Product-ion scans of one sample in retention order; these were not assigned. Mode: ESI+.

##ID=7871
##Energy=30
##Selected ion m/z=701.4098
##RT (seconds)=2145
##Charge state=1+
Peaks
91.5901 : 100
91.5960 : 56
187.4531 : 46
256.8425 : 42
76.3820 : 42
108.2663 : 39
112.4405 : 38
193.8653 : 38
66.4370 : 37
93.5487 : 37
117.5114 : 35
54.2463 : 34
//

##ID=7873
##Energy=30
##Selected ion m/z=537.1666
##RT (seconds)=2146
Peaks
282.2791 : 100
299.0614 : 53
300.0623 : 28
167.0556 : 24
281.2955 : 21
299.3076 : 17
301.0600 : 12
91.0579 : 9
149.0453 : 8
344.9760 : 8
345.9761 : 7
415.0372 : 6
239.0940 : 5
168.0564 : 5
416.0361 : 5
281.0516 : 5
73.0475 : 5
//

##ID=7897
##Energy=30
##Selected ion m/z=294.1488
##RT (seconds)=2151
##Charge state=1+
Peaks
130.9796 : 100
148.9899 : 57
139.0731 : 36
90.9483 : 30
96.9224 : 27
127.0729 : 25
191.0370 : 24
165.9928 : 24
163.9779 : 19
234.9468 : 15
120.9588 : 15
151.0729 : 14
72.9379 : 14
151.0063 : 13
149.0232 : 13
101.0601 : 13
132.9952 : 12
235.1704 : 11
//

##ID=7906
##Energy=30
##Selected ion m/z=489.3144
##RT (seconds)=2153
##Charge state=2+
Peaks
89.0605 : 100
133.0864 : 89
177.1123 : 29
87.0447 : 14
149.1173 : 11
155.0994 : 11
199.1256 : 10
221.1382 : 9
80.0553 : 8
73.0291 : 7
102.0681 : 7
91.5957 : 6
91.5908 : 6
327.2531 : 6
168.1085 : 5
73.0656 : 5
113.0609 : 5
813.6182 : 4
//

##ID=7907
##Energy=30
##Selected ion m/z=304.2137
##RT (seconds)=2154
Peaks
111.1174 : 100
69.0707 : 29
112.1207 : 7
199.1695 : 6
//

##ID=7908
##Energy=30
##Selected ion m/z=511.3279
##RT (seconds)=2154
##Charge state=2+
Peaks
89.0603 : 100
133.0861 : 79
91.5928 : 37
177.1123 : 25
87.0447 : 17
124.0807 : 13
613.3264 : 11
102.0683 : 10
858.0043 : 10
362.0195 : 9
131.0711 : 9
311.2946 : 9
155.1003 : 9
73.0287 : 8
222.4592 : 8
271.7061 : 8
355.2613 : 8
212.6641 : 8
//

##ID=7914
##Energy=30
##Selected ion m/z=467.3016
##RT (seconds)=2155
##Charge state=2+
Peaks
89.0605 : 100
133.0862 : 78
177.1124 : 35
91.5922 : 21
80.0552 : 14
87.0446 : 14
102.0681 : 13
124.0811 : 11
73.0291 : 11
149.1173 : 9
131.0706 : 6
134.0892 : 6
155.0993 : 4
199.1259 : 4
221.1383 : 4
//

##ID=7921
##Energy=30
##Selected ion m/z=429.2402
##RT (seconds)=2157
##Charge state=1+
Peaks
381.8982 : 100
411.9656 : 86
327.6910 : 86
168.9687 : 84
//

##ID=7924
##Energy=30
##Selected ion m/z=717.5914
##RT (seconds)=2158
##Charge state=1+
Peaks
574.5562 : 100
264.2685 : 81
236.2380 : 39
575.5548 : 30
592.5637 : 30
352.3204 : 27
380.3517 : 23
537.0856 : 17
587.1870 : 16
95.0863 : 16
194.1321 : 15
57.0659 : 13
304.7651 : 13
//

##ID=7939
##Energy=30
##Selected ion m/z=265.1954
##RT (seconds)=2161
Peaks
84.9605 : 100
97.0083 : 66
163.0280 : 66
139.0729 : 43
127.0731 : 39
145.0171 : 21
102.9710 : 21
205.0757 : 15
139.0548 : 12
149.0241 : 9
181.0388 : 9
78.9979 : 8
87.0448 : 8
59.0498 : 8
112.8967 : 6
223.0856 : 6
225.1008 : 5
//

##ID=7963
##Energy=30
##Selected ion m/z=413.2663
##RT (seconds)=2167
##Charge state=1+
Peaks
269.0140 : 100
251.0035 : 87
413.2662 : 47
311.0610 : 42
226.9666 : 28
67.9667 : 21
56.0121 : 18
//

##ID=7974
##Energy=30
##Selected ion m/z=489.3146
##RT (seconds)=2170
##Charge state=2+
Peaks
89.0605 : 100
133.0863 : 84
177.1122 : 27
87.0447 : 19
102.0684 : 12
124.0812 : 12
149.1178 : 10
131.0707 : 9
73.0290 : 9
91.5959 : 8
80.0554 : 8
91.5903 : 7
73.0655 : 6
155.0999 : 6
729.3924 : 6
283.1748 : 5
121.0127 : 5
134.0896 : 5
//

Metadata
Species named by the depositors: Reticulitermes speratus
Mass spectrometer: Q Exactive
This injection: organism: Reticulitermes speratus; isolate: PKMC_MT548; sex: male
Accession: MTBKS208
